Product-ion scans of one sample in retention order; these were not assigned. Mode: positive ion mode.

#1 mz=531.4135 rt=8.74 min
110.1020 : 6, 129.0894 : 7, 130.0704 : 6,
137.0910 : 9, 137.1366 : 18, 149.0946 : 6,
159.1157 : 9, 161.1347 : 6, 175.1162 : 9,
176.1461 : 9, 177.0510 : 6, 201.1702 : 9,
221.1866 : 6, 241.1526 : 12, 261.1888 : 7,
303.1827 : 6, 311.1872 : 6, 313.1832 : 7,
344.9210 : 6, 383.2612 : 12, 437.3389 : 14,
439.3709 : 6, 453.3311 : 6, 455.3528 : 10,
468.3709 : 9, 471.3331 : 7, 495.3113 : 9,
495.3497 : 10, 495.3818 : 7, 496.3504 : 30,
497.3505 : 30, 513.3638 : 7, 514.3338 : 7,
515.3167 : 11, 515.3722 : 52, 531.4076 : 100

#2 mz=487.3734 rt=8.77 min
107.0847 : 8, 109.1011 : 16, 119.0849 : 10,
121.1002 : 14, 123.1152 : 11, 133.1006 : 6,
135.1154 : 8, 147.1166 : 9, 149.1343 : 14,
159.1164 : 11, 161.1313 : 6, 163.1469 : 8,
175.1470 : 12, 179.1442 : 8, 185.1322 : 7,
189.1635 : 21, 191.1429 : 7, 201.1658 : 6,
205.1585 : 7, 229.1904 : 7, 235.1669 : 12,
411.3221 : 10, 421.3424 : 10, 425.3405 : 9,
435.3246 : 9, 435.3683 : 7, 437.3413 : 8,
439.3546 : 15, 451.3166 : 7, 452.3279 : 7,
453.3687 : 41, 469.3293 : 40, 469.3678 : 27,
470.3340 : 20, 471.3496 : 38, 487.3755 : 100

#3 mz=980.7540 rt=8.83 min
109.1028 : 6, 121.1012 : 5, 135.1176 : 5,
147.1175 : 5, 151.1116 : 5, 161.1323 : 3,
165.1253 : 5, 175.1480 : 4, 189.1640 : 7,
201.1619 : 3, 207.1754 : 7, 215.1830 : 3,
313.2723 : 6, 365.2317 : 4, 367.2998 : 6,
421.3462 : 6, 439.3563 : 13, 455.3509 : 11,
457.3655 : 5, 473.3630 : 100, 474.3667 : 22,
491.3692 : 3, 508.3988 : 15

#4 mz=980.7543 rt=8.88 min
109.0993 : 5, 121.1022 : 3, 135.1178 : 7,
147.1168 : 8, 149.1320 : 3, 151.1127 : 3,
161.1331 : 5, 165.1286 : 5, 173.1337 : 3,
175.1502 : 4, 177.1248 : 4, 179.1443 : 5,
187.1467 : 4, 189.1641 : 5, 205.1597 : 3,
207.1735 : 8, 367.2982 : 6, 397.3129 : 3,
421.3461 : 3, 439.3573 : 16, 440.3582 : 3,
455.3481 : 5, 456.3633 : 3, 457.3662 : 6,
473.3619 : 100, 474.3649 : 18, 508.4017 : 10

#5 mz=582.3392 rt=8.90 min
105.0708 : 11, 143.0865 : 10, 145.0999 : 10,
147.1180 : 9, 157.1005 : 15, 159.0809 : 18,
171.1177 : 14, 183.1184 : 11, 185.0955 : 26,
195.1130 : 13, 197.1306 : 17, 207.1170 : 9,
209.1328 : 30, 211.1117 : 10, 211.1487 : 13,
213.1279 : 12, 215.1062 : 27, 223.1127 : 11,
225.1278 : 17, 233.1186 : 11, 237.1273 : 14,
239.1418 : 9, 241.1242 : 15, 241.1918 : 11,
249.1628 : 25, 251.1768 : 18, 255.1375 : 11,
267.1733 : 45, 269.1914 : 61, 279.1742 : 92,
280.1783 : 14, 297.1847 : 100, 298.1868 : 17,
313.1814 : 17, 315.1992 : 12, 565.3218 : 15

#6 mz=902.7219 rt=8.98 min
95.0859 : 5, 123.1167 : 3, 149.1339 : 3,
161.1329 : 6, 163.1466 : 6, 165.1246 : 4,
165.1635 : 5, 231.2100 : 9, 245.1886 : 7,
259.2059 : 3, 261.1853 : 10, 263.2006 : 3,
293.2252 : 4, 311.2396 : 8, 407.3314 : 23,
408.3338 : 4, 425.3410 : 72, 425.3952 : 3,
426.3431 : 9, 443.3511 : 100, 444.3549 : 15,
460.3778 : 62, 461.3806 : 15

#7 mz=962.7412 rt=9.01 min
107.0842 : 4, 109.1004 : 10, 135.1161 : 5,
159.1218 : 4, 161.1344 : 7, 165.0872 : 4,
173.1336 : 5, 175.1459 : 11, 187.1464 : 4,
193.1584 : 3, 195.1341 : 4, 199.1489 : 5,
203.1425 : 5, 205.1586 : 5, 261.1844 : 4,
271.2142 : 4, 287.2016 : 7, 329.2459 : 5,
361.2868 : 4, 379.2973 : 12, 397.3091 : 32,
398.3128 : 7, 425.3397 : 4, 437.3384 : 11,
439.3485 : 11, 455.3492 : 37, 456.3643 : 6,
460.3747 : 5, 470.3398 : 4, 473.3617 : 100,
473.4232 : 5, 474.3614 : 17, 490.3880 : 14,
519.2672 : 12, 520.2605 : 5, 520.2919 : 5

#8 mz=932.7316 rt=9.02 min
95.0868 : 3, 135.1158 : 4, 149.1353 : 3,
161.1310 : 4, 163.1470 : 7, 231.2137 : 6,
245.1871 : 6, 261.1835 : 7, 263.2017 : 5,
287.2018 : 7, 311.2341 : 6, 407.3309 : 18,
408.3320 : 3, 425.3376 : 48, 426.3415 : 9,
443.3500 : 71, 444.3518 : 11, 455.3473 : 6,
460.3762 : 47, 461.3826 : 10, 473.3601 : 100,
474.3661 : 19

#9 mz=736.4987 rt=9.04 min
83.0829 : 5, 109.1012 : 7, 133.0843 : 7,
135.1203 : 8, 137.1299 : 6, 153.0551 : 11,
157.0496 : 6, 161.1364 : 7, 163.1469 : 5,
171.0630 : 5, 179.1354 : 6, 191.1807 : 28,
203.1794 : 14, 205.1903 : 6, 217.0736 : 6,
217.1906 : 7, 221.1899 : 6, 229.1876 : 8,
239.1322 : 6, 247.2057 : 7, 259.0798 : 35,
259.2010 : 9, 260.0869 : 9, 265.1484 : 12,
277.0927 : 20, 283.1523 : 22, 407.3603 : 13,
425.3726 : 85, 425.4295 : 9, 425.4594 : 7,
426.3758 : 13, 443.3835 : 17, 521.3884 : 8,
683.4443 : 16, 701.4593 : 100, 702.4693 : 24

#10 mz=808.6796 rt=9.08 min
133.1003 : 4, 135.1137 : 3, 142.1613 : 6,
159.1157 : 3, 161.1286 : 3, 183.1022 : 3,
189.1670 : 4, 210.1853 : 9, 212.2014 : 5,
226.2175 : 3, 228.1949 : 3, 235.1652 : 5,
243.1720 : 7, 287.2046 : 14, 301.2122 : 3,
301.2819 : 4, 319.3032 : 6, 335.2928 : 9,
336.3250 : 57, 337.3291 : 8, 352.3187 : 21,
397.3060 : 6, 421.3425 : 4, 439.3558 : 16,
455.3511 : 12, 457.3692 : 10, 473.3581 : 100,
474.3664 : 15

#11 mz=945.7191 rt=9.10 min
135.1163 : 4, 147.1160 : 3, 161.1316 : 3,
205.1556 : 4, 235.1696 : 8, 287.2006 : 16,
379.3004 : 6, 397.3075 : 5, 415.3167 : 5,
439.3535 : 4, 455.3506 : 8, 473.3601 : 100,
474.3643 : 22

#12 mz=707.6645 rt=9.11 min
301.2865 : 3, 319.2990 : 22, 336.3255 : 100,
337.3285 : 12

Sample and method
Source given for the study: eudicotyledons
Instrument: Maxis II q-TOF
Preparation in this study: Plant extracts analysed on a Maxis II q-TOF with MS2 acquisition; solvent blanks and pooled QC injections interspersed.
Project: Various plant parts
